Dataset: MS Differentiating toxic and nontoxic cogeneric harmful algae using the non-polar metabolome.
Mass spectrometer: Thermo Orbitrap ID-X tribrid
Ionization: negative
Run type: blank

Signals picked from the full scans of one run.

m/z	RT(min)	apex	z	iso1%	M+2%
511.021	8.60	4.3e4	-	-	-
294.982	8.61	4.9e4	-	-	-
595.038	8.61	4.7e4	-	-	-
479.014	8.61	4.7e4	-	-	-
277.011	8.61	4.1e4	-	-	-
265.011	8.62	4.2e4	-	-	-
809.042	8.62	4.0e4	-	-	-
226.995	8.63	7.8e4	-	-	-
595.002	8.63	4.0e4	-	-	-
218.989	8.63	9.2e4	-	-	-
368.999	8.63	6.1e4	-	-	-
731.014	8.63	4.1e4	-	-	-
691.021	8.64	5.2e4	-	-	-
356.998	8.64	5.1e4	-	-	-
420.992	8.64	5.0e4	-	-	-
706.812	8.65	4.9e4	-	-	-
427.001	8.67	5.7e4	-	-	-
262.995	8.67	5.5e4	-	-	-
356.998	8.67	4.8e4	-	-	-
397.010	8.68	8.6e4	-	-	-
577.011	8.68	4.8e4	-	-	-
797.042	8.68	4.4e4	-	-	-
401.042	8.69	4.1e4	-	-	-
371.014	8.71	4.9e4	-	-	-
986.794	8.71	4.4e4	-	-	-
324.990	8.71	4.1e4	-	-	-
368.999	8.72	6.3e4	-	-	-
383.014	8.72	5.7e4	-	-	-
298.996	8.72	5.6e4	-	-	-
655.039	8.72	4.1e4	-	-	-
351.008	8.73	5.7e4	-	-	-
509.025	8.73	4.4e4	-	-	-
240.991	8.74	4.4e4	-	-	-
847.039	8.74	4.0e4	-	-	-
784.828	8.75	5.7e4	-	-	-
377.004	8.75	5.4e4	-	-	-
363.008	8.75	4.1e4	-	-	-
761.024	8.75	4.0e4	-	-	-
351.008	8.76	6.5e4	-	-	-
298.996	8.76	4.7e4	-	-	-
216.990	8.76	5.8e4	-	-	-
337.009	8.76	5.0e4	-	-	-
515.052	8.76	4.0e4	-	-	-
550.997	8.77	4.1e4	-	-	-
716.841	8.78	7.0e4	-	-	-
513.000	8.78	4.5e4	-	-	-
173.435	8.79	7.6e4	-	-	-
545.043	8.79	4.4e4	-	-	-
699.027	8.79	4.3e4	-	-	-
601.012	8.79	4.2e4	-	-	-
338.988	8.80	7.0e4	-	-	-
319.002	8.80	4.1e4	-	-	-
277.011	8.80	4.1e4	-	-	-
356.998	8.83	6.0e4	-	-	-
348.992	8.83	4.7e4	-	-	-
324.992	8.84	4.5e4	-	-	-
561.016	8.84	4.4e4	-	-	-
572.998	8.84	4.2e4	-	-	-
697.011	8.85	4.9e4	-	-	-
398.990	8.85	4.5e4	-	-	-
339.008	8.86	5.0e4	-	-	-
741.054	8.86	5.0e4	-	-	-
483.045	8.86	4.7e4	-	-	-
295.001	8.86	4.7e4	-	-	-
793.067	8.88	4.5e4	-	-	-
775.040	8.88	4.5e4	-	-	-
772.802	8.89	6.3e4	-	-	-
637.010	8.89	7.6e4	-	-	-
336.993	8.89	5.5e4	-	-	-
265.011	8.89	5.3e4	-	-	-
641.023	8.89	5.0e4	-	-	-
339.007	8.89	4.9e4	-	-	-
296.997	8.89	4.7e4	-	-	-
630.885	8.89	4.6e4	-	-	-
563.015	8.89	4.3e4	-	-	-
212.997	8.90	4.4e4	-	-	-
657.888	8.90	4.4e4	-	-	-
368.999	8.91	6.9e4	-	-	-
361.009	8.91	4.7e4	-	-	-
709.031	8.91	4.4e4	-	-	-
580.865	8.92	8.8e4	-	-	-
188.998	8.92	4.2e4	-	-	-
289.008	8.93	4.8e4	-	-	-
655.039	8.93	4.0e4	-	-	-
827.033	8.93	4.0e4	-	-	-
403.021	8.94	4.1e4	-	-	-
597.054	8.96	4.4e4	-	-	-
401.005	8.97	7.3e4	-	-	-
337.009	8.97	4.9e4	-	-	-
789.036	8.98	4.6e4	-	-	-
295.001	8.99	4.4e4	-	-	-
319.002	8.99	4.2e4	-	-	-
280.985	9.00	5.2e4	-	-	-
324.991	9.00	4.0e4	-	-	-
333.018	9.01	4.9e4	-	-	-
281.006	9.02	4.9e4	-	-	-
327.007	9.02	4.2e4	-	-	-
297.017	9.02	4.2e4	-	-	-
453.927	9.02	5.3e4	-	-	-
731.014	9.02	4.0e4	-	-	-
